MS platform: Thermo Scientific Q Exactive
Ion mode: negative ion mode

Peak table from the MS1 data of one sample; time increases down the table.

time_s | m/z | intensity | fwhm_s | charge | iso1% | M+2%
269 | 204.971 | 5.3e4 | 28 | - | - | -
269 | 261.134 | 4.9e4 | 14 | - | - | -
269 | 90.010 | 3.2e4 | 11 | - | - | -
269 | 85.004 | 5.9e4 | 48 | - | - | -
269 | 139.015 | 5.0e4 | 31 | - | - | -
269 | 137.072 | 3.6e4 | 105 | - | - | -
270 | 148.906 | 2.4e5 | 11 | - | - | -
270 | 221.100 | 4.7e4 | 16 | - | - | -
270 | 121.073 | 4.0e4 | 66 | - | - | -
270 | 172.958 | 3.4e4 | 60 | - | - | -
270 | 145.971 | 3.2e4 | 39 | - | - | -
272 | 116.111 | 1.7e5 | 5 | - | - | -
274 | 254.982 | 7.5e4 | 37 | - | - | -
275 | 140.963 | 3.3e5 | 9 | - | - | -
275 | 176.984 | 3.8e4 | 51 | - | - | -
275 | 141.071 | 3.4e5 | 14 | - | - | -
276 | 182.921 | 1.6e5 | 13 | - | - | -
276 | 514.673 | 4.6e4 | 18 | 2 | 58 | -
276 | 119.077 | 3.6e4 | 9 | - | - | -
276 | 123.947 | 3.1e4 | 12 | - | - | -
276 | 311.975 | 4.9e4 | 45 | - | - | -
278 | 181.917 | 3.5e4 | 42 | - | - | -
278 | 269.964 | 5.1e4 | 48 | - | - | -
278 | 203.930 | 4.1e4 | 38 | - | - | -
278 | 254.015 | 3.0e4 | 43 | - | - | -
279 | 140.963 | 3.5e5 | 16 | 1 | 5 | -
279 | 288.014 | 6.5e4 | 54 | - | - | -
279 | 79.957 | 2.7e5 | 13 | - | - | -
279 | 525.665 | 5.3e4 | 14 | 2 | 45 | -
280 | 148.906 | 2.0e5 | 16 | - | - | -
280 | 123.989 | 1.1e5 | 51 | - | - | -
280 | 513.665 | 5.2e4 | 17 | - | - | -
280 | 204.970 | 4.2e4 | 5 | - | - | -
280 | 85.974 | 3.7e4 | 60 | - | - | -
281 | 86.025 | 3.4e4 | 30 | - | - | -
281 | 376.968 | 3.0e4 | 18 | - | - | -
281 | 238.095 | 5.6e4 | 18 | - | - | -
282 | 143.916 | 1.0e5 | 24 | - | - | -
282 | 514.166 | 3.0e4 | 11 | - | - | -
284 | 168.013 | 1.5e5 | 36 | - | - | -
284 | 222.135 | 1.5e5 | 7 | - | - | -
284 | 204.970 | 5.7e4 | 4 | - | - | -
284 | 123.946 | 4.1e4 | 47 | - | - | -
284 | 141.070 | 3.5e5 | 14 | - | - | -
284 | 501.665 | 4.7e4 | 16 | - | - | -
284 | 119.077 | 4.1e4 | 21 | - | - | -
286 | 118.993 | 4.2e4 | 35 | - | - | -
286 | 310.091 | 3.2e4 | 16 | - | - | -
287 | 123.858 | 4.1e4 | 45 | - | - | -
288 | 167.016 | 7.0e4 | 36 | - | - | -
288 | 158.910 | 3.3e4 | 30 | - | - | -
288 | 146.046 | 4.6e4 | 23 | - | - | -
289 | 270.942 | 3.6e4 | 38 | - | - | -
291 | 114.936 | 2.5e5 | 8 | - | - | -
291 | 204.970 | 7.4e4 | 7 | - | - | -
293 | 141.071 | 3.1e5 | 5 | - | - | -
294 | 148.906 | 1.5e5 | 2 | - | - | -
294 | 103.025 | 6.0e4 | 27 | - | - | -
296 | 185.157 | 3.2e4 | 8 | - | - | -
296 | 161.885 | 3.1e4 | 15 | - | - | -
297 | 339.200 | 3.1e4 | 37 | - | - | -
297 | 140.963 | 3.2e5 | 13 | - | - | -
300 | 141.071 | 3.1e5 | 5 | - | - | -
300 | 204.970 | 6.2e4 | 15 | - | - | -
300 | 116.112 | 3.3e4 | 26 | - | - | -
301 | 121.032 | 1.0e5 | 34 | - | - | -
302 | 184.996 | 6.2e4 | 13 | - | - | -
303 | 179.919 | 7.6e4 | 43 | - | - | -
303 | 261.067 | 6.1e4 | 24 | - | - | -
303 | 246.056 | 6.0e4 | 24 | - | - | -
303 | 274.068 | 5.0e4 | 27 | - | - | -
305 | 207.058 | 3.8e4 | 28 | - | - | -
305 | 148.906 | 1.7e5 | 17 | - | - | -
305 | 213.015 | 6.1e4 | 38 | - | - | -
305 | 161.885 | 3.1e4 | 5 | - | - | -
306 | 243.010 | 2.2e5 | 179 | - | - | -
306 | 293.176 | 1.2e5 | 61 | 1 | 23 | -
306 | 248.196 | 5.0e4 | 14 | - | - | -
306 | 409.103 | 6.0e4 | 26 | - | - | -
306 | 212.068 | 5.8e4 | 23 | - | - | -
307 | 182.921 | 2.3e5 | 34 | - | - | -
307 | 173.956 | 1.4e5 | 64 | - | - | -
307 | 246.101 | 8.6e4 | 19 | - | - | -
307 | 247.843 | 3.6e4 | 20 | - | - | -
307 | 171.958 | 3.5e5 | 64 | - | - | -
307 | 179.056 | 1.5e5 | 23 | - | - | -
307 | 184.919 | 1.1e5 | 60 | - | - | -
307 | 267.079 | 8.7e4 | 24 | - | - | -
307 | 184.996 | 8.2e4 | 15 | - | - | -
307 | 75.000 | 7.9e4 | 17 | - | - | -
307 | 187.072 | 7.5e4 | 9 | - | - | -
307 | 377.130 | 6.2e4 | 15 | - | - | -
308 | 116.929 | 3.3e5 | 55 | - | - | -
308 | 213.150 | 6.4e4 | 17 | - | - | -
308 | 145.087 | 5.9e4 | 93 | - | - | -
308 | 199.134 | 4.0e4 | 42 | - | - | -
308 | 164.928 | 3.0e4 | 41 | - | - | -
309 | 160.935 | 2.9e5 | 57 | - | - | -
309 | 117.038 | 4.3e4 | 23 | - | - | -
309 | 181.072 | 3.6e4 | 26 | - | - | -
309 | 117.929 | 3.5e4 | 55 | - | - | -
309 | 242.176 | 1.7e5 | 9 | 1 | 14 | -
309 | 138.860 | 1.6e5 | 30 | - | - | -
309 | 565.229 | 1.5e5 | 9 | - | - | -
309 | 143.023 | 1.5e5 | 30 | - | - | -
309 | 145.014 | 1.1e5 | 26 | - | - | -
309 | 100.031 | 6.5e4 | 23 | - | - | -
309 | 131.045 | 6.2e4 | 19 | - | - | -
309 | 381.150 | 6.1e4 | 9 | - | - | -
309 | 197.808 | 4.3e4 | 16 | - | - | -
309 | 393.142 | 4.1e4 | 20 | - | - | -
309 | 145.030 | 3.6e4 | 28 | - | - | -
309 | 91.031 | 3.5e4 | 17 | - | - | -
309 | 392.141 | 3.4e4 | 11 | - | - | -
309 | 122.045 | 3.2e4 | 12 | - | - | -
309 | 134.036 | 3.1e4 | 36 | - | - | -
310 | 371.160 | 2.7e5 | 20 | - | - | -
310 | 158.939 | 2.7e5 | 28 | - | - | -
310 | 136.052 | 2.7e5 | 23 | - | - | -
310 | 378.142 | 1.8e5 | 9 | - | - | -
310 | 327.100 | 1.6e5 | 23 | - | - | -
310 | 373.125 | 1.1e5 | 11 | - | - | -
310 | 175.061 | 1.0e5 | 27 | - | - | -
310 | 250.076 | 9.7e4 | 23 | - | - | -
310 | 159.939 | 9.1e4 | 60 | - | - | -
310 | 233.103 | 8.1e4 | 37 | - | - | -
310 | 212.835 | 6.5e4 | 26 | - | - | -
310 | 247.102 | 5.6e4 | 17 | - | - | -
310 | 377.146 | 5.1e4 | 9 | - | - | -
310 | 169.051 | 4.2e4 | 32 | - | - | -
310 | 87.027 | 4.0e4 | 14 | - | - | -
310 | 331.097 | 3.8e4 | 21 | - | - | -
310 | 349.187 | 3.7e4 | 23 | - | - | -
310 | 222.046 | 3.1e4 | 11 | - | - | -
310 | 184.073 | 3.3e5 | 23 | - | - | -
310 | 211.073 | 2.9e5 | 24 | - | - | -
310 | 247.068 | 2.3e5 | 21 | - | - | -
310 | 154.062 | 1.8e5 | 23 | - | - | -
310 | 244.094 | 1.4e5 | 21 | - | - | -
310 | 242.052 | 1.0e5 | 22 | - | - | -
310 | 239.077 | 7.3e4 | 19 | - | - | -
310 | 210.076 | 6.5e4 | 24 | - | - | -
310 | 195.077 | 6.2e4 | 6 | - | - | -
310 | 156.027 | 6.1e4 | 26 | - | - | -
310 | 267.999 | 4.3e4 | 13 | - | - | -
310 | 349.082 | 3.9e4 | 26 | - | - | -
310 | 166.062 | 3.7e4 | 25 | - | - | -
310 | 307.140 | 3.3e4 | 36 | - | - | -
310 | 564.233 | 3.2e4 | 6 | - | - | -
311 | 116.973 | 2.6e5 | 22 | - | - | -
311 | 130.051 | 6.3e4 | 28 | - | - | -
311 | 130.059 | 5.3e4 | 120 | - | - | -
311 | 142.051 | 3.9e4 | 29 | - | - | -
311 | 372.129 | 3.2e4 | 6 | - | - | -
312 | 171.103 | 2.5e5 | 183 | - | - | -
312 | 136.862 | 1.7e5 | 51 | - | - | -
312 | 115.004 | 1.2e5 | 13 | - | - | -
312 | 215.033 | 4.2e4 | 10 | - | - | -
312 | 183.069 | 3.3e4 | 19 | - | - | -
312 | 90.019 | 2.4e5 | 26 | - | - | -
312 | 182.921 | 1.7e5 | 5 | - | - | -
312 | 89.043 | 1.6e5 | 21 | - | - | -
312 | 220.049 | 9.3e4 | 9 | - | - | -
312 | 221.800 | 8.1e4 | 25 | - | - | -
312 | 223.798 | 7.2e4 | 25 | - | - | -
312 | 152.047 | 4.2e4 | 31 | - | - | -
312 | 225.027 | 4.0e4 | 17 | - | - | -
312 | 139.904 | 3.2e4 | 20 | - | - | -
313 | 141.070 | 2.3e5 | 5 | - | - | -
313 | 199.098 | 1.5e5 | 183 | - | - | -
313 | 183.060 | 1.1e5 | 25 | - | - | -
313 | 289.050 | 6.4e4 | 30 | - | - | -
313 | 126.903 | 5.5e4 | 18 | - | - | -
313 | 98.967 | 5.0e4 | 24 | - | - | -
313 | 485.633 | 4.7e4 | 6 | - | - | -
313 | 100.023 | 3.9e4 | 17 | - | - | -
313 | 173.118 | 3.7e4 | 31 | - | - | -
313 | 126.904 | 6.8e4 | 19 | - | - | -
313 | 119.077 | 5.0e4 | 18 | - | - | -
313 | 161.936 | 3.2e4 | 38 | - | - | -
314 | 195.051 | 1.0e5 | 27 | - | - | -
314 | 167.071 | 4.5e4 | 178 | - | - | -
314 | 193.062 | 3.0e4 | 15 | - | - | -
315 | 215.092 | 1.7e5 | 87 | 1 | 15 | -
315 | 118.970 | 8.6e4 | 17 | - | - | -
315 | 243.082 | 7.0e4 | 27 | - | - | -
315 | 112.999 | 5.6e4 | 27 | - | - | -
315 | 135.045 | 1.5e5 | 193 | - | - | -
315 | 133.051 | 7.0e4 | 30 | - | - | -
315 | 83.049 | 6.7e4 | 14 | - | - | -
315 | 86.025 | 5.1e4 | 39 | - | - | -
315 | 271.228 | 3.5e4 | 60 | - | - | -
316 | 86.997 | 4.0e4 | 24 | - | - | -
316 | 123.858 | 8.3e4 | 27 | - | - | -
316 | 125.018 | 4.7e4 | 12 | - | - | -
316 | 134.816 | 3.7e4 | 8 | - | - | -
317 | 116.935 | 2.0e5 | 33 | - | - | -
317 | 148.906 | 1.5e5 | 5 | - | - | -
317 | 113.025 | 1.2e5 | 76 | - | - | -
317 | 217.108 | 7.8e4 | 21 | - | - | -
317 | 123.947 | 7.4e4 | 24 | - | - | -
317 | 83.049 | 5.2e4 | 2 | - | - | -
318 | 88.004 | 1.0e5 | 27 | - | - | -
318 | 120.988 | 4.0e4 | 75 | - | - | -
318 | 84.022 | 3.9e4 | 26 | - | - | -
318 | 124.905 | 1.4e5 | 22 | - | - | -
318 | 161.046 | 1.2e5 | 25 | - | - | -
318 | 83.001 | 6.8e4 | 28 | - | - | -
318 | 125.855 | 6.2e4 | 26 | - | - | -
318 | 158.082 | 5.1e4 | 28 | - | - | -
318 | 85.974 | 4.6e4 | 32 | - | - | -
319 | 243.124 | 8.0e4 | 30 | - | - | -
319 | 123.946 | 7.2e4 | 11 | - | - | -
319 | 100.004 | 6.9e4 | 82 | - | - | -
319 | 84.009 | 6.6e4 | 181 | - | - | -
319 | 83.049 | 6.1e4 | 11 | - | - | -
320 | 103.004 | 3.3e5 | 25 | - | - | -
320 | 120.038 | 2.1e5 | 64 | - | - | -
320 | 94.972 | 1.2e5 | 76 | - | - | -
320 | 112.041 | 9.2e4 | 177 | - | - | -
320 | 72.993 | 7.2e4 | 30 | - | - | -
320 | 147.030 | 7.0e4 | 25 | - | - | -
320 | 102.056 | 5.9e4 | 21 | - | - | -
320 | 202.029 | 3.1e4 | 21 | - | - | -
321 | 204.970 | 9.9e4 | 7 | - | - | -
322 | 163.061 | 3.1e4 | 20 | - | - | -
322 | 182.921 | 1.8e5 | 8 | - | - | -
322 | 299.006 | 1.2e5 | 24 | - | - | -
322 | 159.869 | 9.0e4 | 62 | - | - | -
322 | 263.012 | 7.8e4 | 22 | - | - | -
322 | 253.086 | 7.6e4 | 13 | - | - | -
322 | 116.035 | 7.5e4 | 27 | - | - | -
322 | 381.009 | 3.6e4 | 21 | - | - | -
322 | 236.879 | 3.3e4 | 39 | - | - | -
323 | 137.024 | 1.3e5 | 179 | - | - | -
323 | 305.023 | 1.1e5 | 42 | - | - | -
323 | 328.984 | 7.7e4 | 15 | - | - | -
323 | 183.898 | 5.7e4 | 23 | - | - | -
323 | 125.945 | 5.5e4 | 23 | - | - | -
323 | 83.001 | 4.7e4 | 9 | - | - | -
323 | 226.801 | 7.2e4 | 24 | - | - | -
323 | 345.016 | 5.3e4 | 27 | - | - | -
323 | 231.124 | 3.1e4 | 34 | - | - | -
324 | 162.960 | 9.1e4 | 13 | - | - | -
324 | 137.905 | 8.5e4 | 23 | - | - | -
324 | 163.908 | 8.4e4 | 24 | - | - | -
324 | 118.994 | 5.5e4 | 9 | - | - | -
324 | 214.833 | 5.4e4 | 26 | - | - | -
324 | 125.855 | 5.0e4 | 7 | - | - | -
325 | 127.001 | 2.4e5 | 95 | - | - | -
325 | 286.974 | 7.9e4 | 13 | - | - | -
325 | 232.975 | 7.1e4 | 72 | - | - | -
325 | 245.103 | 6.4e4 | 14 | - | - | -
325 | 387.026 | 4.3e4 | 25 | - | - | -
325 | 92.975 | 3.1e5 | 85 | - | - | -
325 | 174.992 | 2.2e5 | 27 | - | - | -
325 | 127.997 | 1.1e5 | 29 | - | - | -
325 | 235.979 | 5.5e4 | 29 | - | - | -
325 | 178.815 | 4.6e4 | 11 | - | - | -
325 | 83.050 | 3.5e4 | 6 | - | - | -
326 | 157.872 | 2.2e5 | 63 | - | - | -
326 | 96.970 | 1.7e5 | 24 | - | - | -
326 | 203.023 | 6.7e4 | 43 | - | - | -
326 | 202.026 | 6.3e4 | 27 | - | - | -
326 | 215.838 | 6.3e4 | 31 | - | - | -
326 | 172.958 | 3.5e4 | 13 | - | - | -
326 | 207.945 | 3.3e4 | 11 | - | - | -
326 | 139.897 | 3.2e4 | 25 | - | - | -
326 | 181.009 | 1.5e5 | 13 | - | - | -
326 | 204.971 | 1.4e5 | 8 | - | - | -
326 | 101.981 | 4.0e4 | 11 | - | - | -
328 | 134.916 | 4.3e4 | 20 | - | - | -
328 | 141.071 | 3.6e5 | 5 | - | - | -
328 | 123.989 | 7.3e4 | 16 | - | - | -
328 | 224.023 | 5.1e4 | 27 | - | - | -
328 | 100.926 | 3.5e4 | 11 | - | - | -
328 | 132.918 | 3.2e4 | 5 | - | - | -
328 | 134.916 | 3.2e4 | 5 | - | - | -
329 | 236.971 | 3.6e5 | 37 | 1 | 8 | -
329 | 143.915 | 3.0e5 | 11 | - | - | -
329 | 246.981 | 1.8e5 | 15 | - | - | -
329 | 218.006 | 1.4e5 | 29 | - | - | -
329 | 270.942 | 7.0e4 | 13 | - | - | -
329 | 228.932 | 6.7e4 | 12 | - | - | -
329 | 220.996 | 5.3e4 | 28 | - | - | -
329 | 235.974 | 5.1e4 | 30 | - | - | -
329 | 245.845 | 4.0e4 | 14 | - | - | -
329 | 225.796 | 3.9e4 | 26 | - | - | -
329 | 132.982 | 3.7e4 | 13 | - | - | -
329 | 188.939 | 3.5e4 | 10 | - | - | -
329 | 238.877 | 3.5e4 | 34 | - | - | -
329 | 99.926 | 3.1e5 | 12 | - | - | -
329 | 148.906 | 1.8e5 | 15 | - | - | -
329 | 316.979 | 5.2e4 | 20 | - | - | -
329 | 134.815 | 4.5e4 | 25 | - | - | -
329 | 132.819 | 4.4e4 | 28 | - | - | -
329 | 256.996 | 4.2e4 | 13 | - | - | -
329 | 165.019 | 3.9e4 | 11 | - | - | -
330 | 224.803 | 1.6e5 | 28 | - | - | -
330 | 226.801 | 6.7e4 | 7 | - | - | -
331 | 182.921 | 2.2e5 | 8 | - | - | -
331 | 135.030 | 1.6e5 | 10 | - | - | -
331 | 157.871 | 1.2e5 | 61 | - | - | -
331 | 262.955 | 8.1e4 | 2 | - | - | -
331 | 154.942 | 6.3e4 | 22 | - | - | -
331 | 144.067 | 5.9e4 | 26 | - | - | -
331 | 238.969 | 5.2e4 | 30 | - | - | -
331 | 142.996 | 5.2e4 | 17 | - | - | -
331 | 251.071 | 5.1e4 | 17 | - | - | -
331 | 187.905 | 4.7e4 | 10 | - | - | -
331 | 220.945 | 4.3e4 | 4 | - | - | -
331 | 103.024 | 4.2e4 | 11 | - | - | -
331 | 302.948 | 3.7e4 | 4 | - | - | -
331 | 188.056 | 3.3e4 | 6 | - | - | -
331 | 278.929 | 6.3e4 | 2 | - | - | -
331 | 165.040 | 5.8e4 | 9 | - | - | -
331 | 247.843 | 5.0e4 | 11 | - | - | -
332 | 251.097 | 2.8e5 | 2 | - | - | -
332 | 156.912 | 2.1e5 | 4 | - | - | -
332 | 179.919 | 9.6e4 | 5 | - | - | -
332 | 112.923 | 7.2e4 | 3 | - | - | -
332 | 122.061 | 6.4e4 | 3 | - | - | -
332 | 376.906 | 6.4e4 | 2 | - | - | -
332 | 158.911 | 5.7e4 | 4 | - | - | -
332 | 118.993 | 5.6e4 | 31 | - | - | -
332 | 181.917 | 5.3e4 | 3 | - | - | -
332 | 128.045 | 5.0e4 | 25 | - | - | -
332 | 158.909 | 4.8e4 | 10 | - | - | -
332 | 105.955 | 2.9e5 | 3 | - | - | -
332 | 215.052 | 1.2e5 | 3 | - | - | -
332 | 305.161 | 1.0e5 | 3 | - | - | -
332 | 156.968 | 9.7e4 | 2 | - | - | -
332 | 317.161 | 9.5e4 | 2 | - | - | -
332 | 224.166 | 9.1e4 | 2 | - | - | -
332 | 241.108 | 7.8e4 | 4 | - | - | -
332 | 168.067 | 7.6e4 | 3 | - | - | -
332 | 361.187 | 6.0e4 | 3 | - | - | -
332 | 299.150 | 5.9e4 | 4 | - | - | -
332 | 137.061 | 4.9e4 | 3 | - | - | -
332 | 95.050 | 4.6e4 | 2 | - | - | -
332 | 321.156 | 3.8e4 | 2 | - | - | -
332 | 109.030 | 3.6e4 | 3 | - | - | -
332 | 124.052 | 3.5e4 | 23 | - | - | -
333 | 113.061 | 2.1e5 | 3 | - | - | -
333 | 363.203 | 1.2e5 | 3 | - | - | -
333 | 352.030 | 1.0e5 | 3 | - | - | -
333 | 354.028 | 4.2e4 | 2 | - | - | -
333 | 180.957 | 1.6e5 | 4 | - | - | -
333 | 97.977 | 1.3e5 | 3 | - | - | -
333 | 385.041 | 1.1e5 | 2 | - | - | -
333 | 244.113 | 5.6e4 | 19 | - | - | -
334 | 392.937 | 8.4e4 | 14 | - | - | -
334 | 490.914 | 6.7e4 | 5 | - | - | -
334 | 99.047 | 5.4e4 | 5 | - | - | -
335 | 353.159 | 1.2e5 | 4 | - | - | -
335 | 510.934 | 1.1e5 | 6 | - | - | -
335 | 143.978 | 7.3e4 | 8 | - | - | -
335 | 212.957 | 6.9e4 | 8 | - | - | -
335 | 430.930 | 5.0e4 | 5 | - | - | -
335 | 187.001 | 4.4e4 | 7 | - | - | -
335 | 158.503 | 3.8e4 | 6 | - | - | -
335 | 550.878 | 2.3e5 | 6 | - | - | -
335 | 686.811 | 2.1e5 | 5 | - | - | -
335 | 140.964 | 2.0e5 | 3 | - | - | -
335 | 410.909 | 1.8e5 | 6 | - | - | -
335 | 454.918 | 1.8e5 | 5 | - | - | -
335 | 338.929 | 1.5e5 | 5 | - | - | -
335 | 144.973 | 1.2e5 | 10 | - | - | -
335 | 784.787 | 1.2e5 | 5 | 1 | 53 | 63
335 | 670.836 | 6.0e4 | 7 | - | - | -
335 | 355.919 | 5.6e4 | 6 | - | - | -
335 | 453.897 | 4.6e4 | 5 | - | - | -
335 | 156.677 | 4.5e4 | 6 | - | - | -
335 | 451.228 | 4.3e4 | 4 | - | - | -
336 | 452.901 | 3.5e5 | 6 | 1 | 12 | 28
336 | 356.941 | 3.1e5 | 5 | - | - | -
336 | 744.852 | 2.7e5 | 3 | 1 | 17 | 48
336 | 312.932 | 1.7e5 | 7 | - | - | -
336 | 97.977 | 1.6e5 | 6 | - | - | -
336 | 352.732 | 1.5e5 | 6 | - | - | -
336 | 240.952 | 1.2e5 | 5 | - | - | -
336 | 114.980 | 1.1e5 | 12 | - | - | -
336 | 219.006 | 1.1e5 | 7 | - | - | -
336 | 688.809 | 9.8e4 | 4 | - | - | -
336 | 842.829 | 8.4e4 | 5 | - | - | -
336 | 632.900 | 8.0e4 | 5 | - | - | -
336 | 882.763 | 7.7e4 | 3 | - | - | -
336 | 145.969 | 7.1e4 | 5 | - | - | -
336 | 884.763 | 4.8e4 | 4 | - | - | -
336 | 450.615 | 4.3e4 | 4 | - | - | -
336 | 159.053 | 3.2e5 | 5 | - | - | -
336 | 506.888 | 2.3e5 | 6 | 1 | 10 | 42
336 | 158.970 | 2.2e5 | 9 | - | - | -
336 | 158.057 | 1.9e5 | 6 | - | - | -
336 | 353.156 | 1.5e5 | 5 | - | - | -
336 | 134.944 | 1.5e5 | 7 | - | - | -
336 | 630.901 | 1.4e5 | 7 | - | - | -
336 | 239.997 | 1.2e5 | 12 | - | - | -
336 | 139.976 | 1.1e5 | 5 | - | - | -
336 | 258.964 | 1.1e5 | 5 | - | - | -
